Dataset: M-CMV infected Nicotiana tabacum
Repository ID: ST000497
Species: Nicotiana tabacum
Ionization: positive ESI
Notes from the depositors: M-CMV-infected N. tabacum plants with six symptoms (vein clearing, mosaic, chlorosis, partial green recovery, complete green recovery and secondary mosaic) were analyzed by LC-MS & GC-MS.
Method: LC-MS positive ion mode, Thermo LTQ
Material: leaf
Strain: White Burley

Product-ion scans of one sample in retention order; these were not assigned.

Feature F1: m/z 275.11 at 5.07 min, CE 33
ProductMz  Int.
135.04  6
137.11  17
147.13  7
159.07  8
161.01  6
173.07  12
191.13  6
199.19  9
201.05  12
213.20  9
215.24  8
217.27  19
239.24  24
257.26  100

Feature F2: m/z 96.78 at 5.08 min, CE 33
ProductMz  Int.
68.96  1
96.91  100

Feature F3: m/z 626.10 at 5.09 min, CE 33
ProductMz  Int.
239.08  7
253.20  4
340.82  21
428.50  23
429.12  100
464.26  4

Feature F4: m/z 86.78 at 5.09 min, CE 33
ProductMz  Int.
68.89  1
86.94  100

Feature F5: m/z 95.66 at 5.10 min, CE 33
ProductMz  Int.
63.02  1
66.98  1
95.85  100

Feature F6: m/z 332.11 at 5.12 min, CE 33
ProductMz  Int.
149.04  13
314.83  100

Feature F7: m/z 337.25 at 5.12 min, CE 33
ProductMz  Int.
120.91  15
231.39  27
262.74  14
263.63  21
265.13  19
267.89  42
269.34  20
287.28  13
291.47  49
300.28  25
302.91  29
304.30  100
305.17  30
319.53  71

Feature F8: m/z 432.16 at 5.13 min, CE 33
ProductMz  Int.
415.15  100

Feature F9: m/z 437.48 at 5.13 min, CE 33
ProductMz  Int.
303.20  100
304.29  13
377.31  5
407.35  5
408.45  4
418.59  5
419.27  20
420.24  3

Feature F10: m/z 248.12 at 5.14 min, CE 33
ProductMz  Int.
231.08  100

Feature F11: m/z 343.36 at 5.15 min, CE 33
ProductMz  Int.
189.10  5
245.23  15
325.32  100
326.33  19

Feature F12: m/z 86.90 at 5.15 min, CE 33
ProductMz  Int.
68.92  1
86.94  100

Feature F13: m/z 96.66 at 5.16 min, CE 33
ProductMz  Int.
95.90  100
96.92  33

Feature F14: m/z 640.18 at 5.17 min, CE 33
ProductMz  Int.
239.12  3
252.99  7
340.92  13
354.95  9
442.47  22
443.16  100
478.20  6

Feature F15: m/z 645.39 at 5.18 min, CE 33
ProductMz  Int.
483.34  100
484.43  22

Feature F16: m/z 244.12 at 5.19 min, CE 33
ProductMz  Int.
151.13  3
152.99  15
190.98  100
208.05  10
209.24  8
225.08  5
225.81  26
227.10  4

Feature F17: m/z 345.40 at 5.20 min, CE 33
ProductMz  Int.
247.14  13
277.22  5
284.22  4
298.28  4
299.09  7
303.56  3
309.38  8
313.13  11
326.25  18
327.26  100
328.29  16

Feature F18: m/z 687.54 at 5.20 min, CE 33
ProductMz  Int.
381.37  6
483.28  100
484.33  21

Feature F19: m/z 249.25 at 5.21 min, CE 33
ProductMz  Int.
121.01  7
133.04  5
135.12  13
146.98  7
149.11  6
173.20  5
185.26  7
189.20  11
193.08  6
203.20  8
213.22  21
217.00  6
231.03  100
232.08  21

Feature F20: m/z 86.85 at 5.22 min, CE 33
ProductMz  Int.
85.85  13
86.91  100

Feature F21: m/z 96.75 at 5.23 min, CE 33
ProductMz  Int.
95.86  100
96.84  25

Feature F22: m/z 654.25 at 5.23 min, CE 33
ProductMz  Int.
253.18  11
354.87  23
456.37  20
457.03  100
492.23  5

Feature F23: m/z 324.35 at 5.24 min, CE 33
ProductMz  Int.
100.05  31
113.01  8
221.24  11
239.29  6
244.25  7
261.34  6
262.37  7
280.38  11
286.41  7
287.43  20
288.42  21
305.45  39
306.37  100
307.37  8

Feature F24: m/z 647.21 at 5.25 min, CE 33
ProductMz  Int.
323.34  59
324.42  100
325.46  3

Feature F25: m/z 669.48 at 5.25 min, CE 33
ProductMz  Int.
344.67  4
345.44  28
346.39  100
347.40  5

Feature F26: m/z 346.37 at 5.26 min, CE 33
ProductMz  Int.
164.22  9
217.10  10
219.16  6
261.25  7
279.07  16
289.20  10
297.17  14
299.08  6
303.23  7
311.09  7
319.49  7
327.26  100
328.39  46
329.25  33

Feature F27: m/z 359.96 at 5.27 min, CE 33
ProductMz  Int.
163.03  8
285.40  9
297.29  15
298.74  7
301.21  26
302.36  7
313.30  18
314.35  7
323.37  6
327.36  30
328.58  8
340.74  39
341.63  57
342.93  100

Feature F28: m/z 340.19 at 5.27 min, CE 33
ProductMz  Int.
177.10  5
195.21  4
203.11  12
229.20  6
243.24  21
261.27  45
269.35  14
287.16  81
304.44  18
305.38  12
312.18  9
321.48  10
322.16  100
323.25  4

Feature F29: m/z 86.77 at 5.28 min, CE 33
ProductMz  Int.
85.84  10
86.89  100

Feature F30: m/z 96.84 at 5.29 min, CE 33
ProductMz  Int.
54.97  1
96.88  100

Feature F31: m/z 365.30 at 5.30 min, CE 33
ProductMz  Int.
243.08  100
244.10  14

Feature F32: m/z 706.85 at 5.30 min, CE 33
ProductMz  Int.
365.35  99
413.13  43
453.35  100
454.36  40
637.24  32
638.27  36
639.19  39
659.59  39
671.57  31
673.73  51
675.58  44
687.64  51
688.52  32
689.60  48

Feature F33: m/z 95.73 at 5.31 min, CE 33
ProductMz  Int.
94.94  11
95.83  100

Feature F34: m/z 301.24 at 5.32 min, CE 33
ProductMz  Int.
171.02  4
245.01  100
246.22  11
283.37  6

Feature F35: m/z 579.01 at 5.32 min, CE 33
ProductMz  Int.
301.16  100

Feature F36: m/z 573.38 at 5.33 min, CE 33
ProductMz  Int.
295.33  100
301.15  57
383.54  33
437.22  46
504.44  37
505.21  37
526.41  84
527.38  63
534.41  26
541.45  76
542.48  24
554.68  35
555.73  50
556.70  36

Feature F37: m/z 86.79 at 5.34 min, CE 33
ProductMz  Int.
85.94  8
86.87  100

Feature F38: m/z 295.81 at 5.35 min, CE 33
ProductMz  Int.
226.90  100
232.93  15
235.28  3
249.32  7
250.69  10
263.12  11
277.24  45
278.24  7
280.98  7

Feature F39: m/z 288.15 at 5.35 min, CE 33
ProductMz  Int.
105.98  13
124.92  17
161.06  11
199.10  10
220.93  22
229.20  10
231.16  20
241.23  15
245.27  23
258.13  10
259.19  12
269.18  100
270.41  63
271.27  49

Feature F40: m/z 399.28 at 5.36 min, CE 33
ProductMz  Int.
199.05  28
299.19  100
300.23  4

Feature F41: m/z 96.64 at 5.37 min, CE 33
ProductMz  Int.
95.86  100
96.82  16

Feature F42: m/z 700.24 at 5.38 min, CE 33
ProductMz  Int.
277.21  100
278.07  10
357.42  22
365.02  7
429.40  63
430.35  7
537.45  78
538.57  35
539.49  8
607.45  11
667.74  6
680.83  9
681.55  17
683.67  7

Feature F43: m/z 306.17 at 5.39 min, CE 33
ProductMz  Int.
201.11  4
229.09  10
231.24  7
243.22  7
245.28  4
259.28  7
260.89  14
262.97  6
269.25  9
271.23  99
273.20  18
287.32  42
288.20  67
289.34  100

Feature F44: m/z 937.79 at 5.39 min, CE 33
ProductMz  Int.
405.22  3
497.51  7
519.45  7
659.52  93
660.65  25
681.60  100
682.68  27
775.69  12
776.81  5

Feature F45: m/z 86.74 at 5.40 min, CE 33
ProductMz  Int.
86.05  10
86.95  100

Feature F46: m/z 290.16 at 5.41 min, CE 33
ProductMz  Int.
122.91  3
133.10  6
135.08  6
161.03  6
165.06  3
179.12  4
201.11  4
215.21  7
231.16  31
232.25  4
245.24  11
271.32  100
272.24  16
273.21  6

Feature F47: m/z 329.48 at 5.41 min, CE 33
ProductMz  Int.
311.32  100
312.31  16

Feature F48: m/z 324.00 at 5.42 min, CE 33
ProductMz  Int.
99.84  21
207.24  14
221.25  10
239.27  8
244.23  9
258.37  8
277.27  10
280.32  11
287.35  16
288.30  22
291.23  34
305.43  58
306.39  100
307.31  9

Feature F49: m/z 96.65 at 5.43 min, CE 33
ProductMz  Int.
95.91  100
96.85  16

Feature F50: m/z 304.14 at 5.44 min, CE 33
ProductMz  Int.
199.15  18
286.35  19
286.96  100

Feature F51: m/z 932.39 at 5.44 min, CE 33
ProductMz  Int.
287.01  69
313.40  25
335.43  24
485.37  6
573.77  50
591.40  100
593.67  16
633.76  8
647.68  13
648.75  8
653.34  50
654.49  20
675.76  9
898.55  8

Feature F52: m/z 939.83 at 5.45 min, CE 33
ProductMz  Int.
519.57  4
659.64  55
660.61  26
661.67  5
681.43  100
682.54  49
683.50  11
775.77  7
776.77  5

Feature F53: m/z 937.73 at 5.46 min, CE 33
ProductMz  Int.
497.62  4
519.48  7
659.50  54
660.62  15
681.58  100
682.65  32
775.69  10
776.81  4

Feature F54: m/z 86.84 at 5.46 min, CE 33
ProductMz  Int.
86.09  10
86.89  100

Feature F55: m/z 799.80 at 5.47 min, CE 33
ProductMz  Int.
519.55  97
520.51  21
521.52  100
522.62  23

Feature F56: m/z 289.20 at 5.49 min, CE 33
ProductMz  Int.
122.99  4
133.10  5
135.08  6
161.01  5
179.15  4
201.18  5
203.25  4
205.25  4
215.28  8
229.12  4
231.18  24
233.06  5
245.33  10
271.25  100

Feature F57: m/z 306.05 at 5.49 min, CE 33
ProductMz  Int.
179.20  6
205.16  8
215.27  14
231.27  6
233.12  22
271.22  54
287.38  3
288.25  12
289.34  100

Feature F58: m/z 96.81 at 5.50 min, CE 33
ProductMz  Int.
95.89  100
96.91  16

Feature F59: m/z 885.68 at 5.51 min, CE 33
ProductMz  Int.
547.42  55
548.36  15
575.46  3
579.47  4
607.42  100
608.47  28
857.83  15
858.84  8

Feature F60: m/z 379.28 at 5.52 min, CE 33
ProductMz  Int.
250.12  100
361.35  18
361.98  94
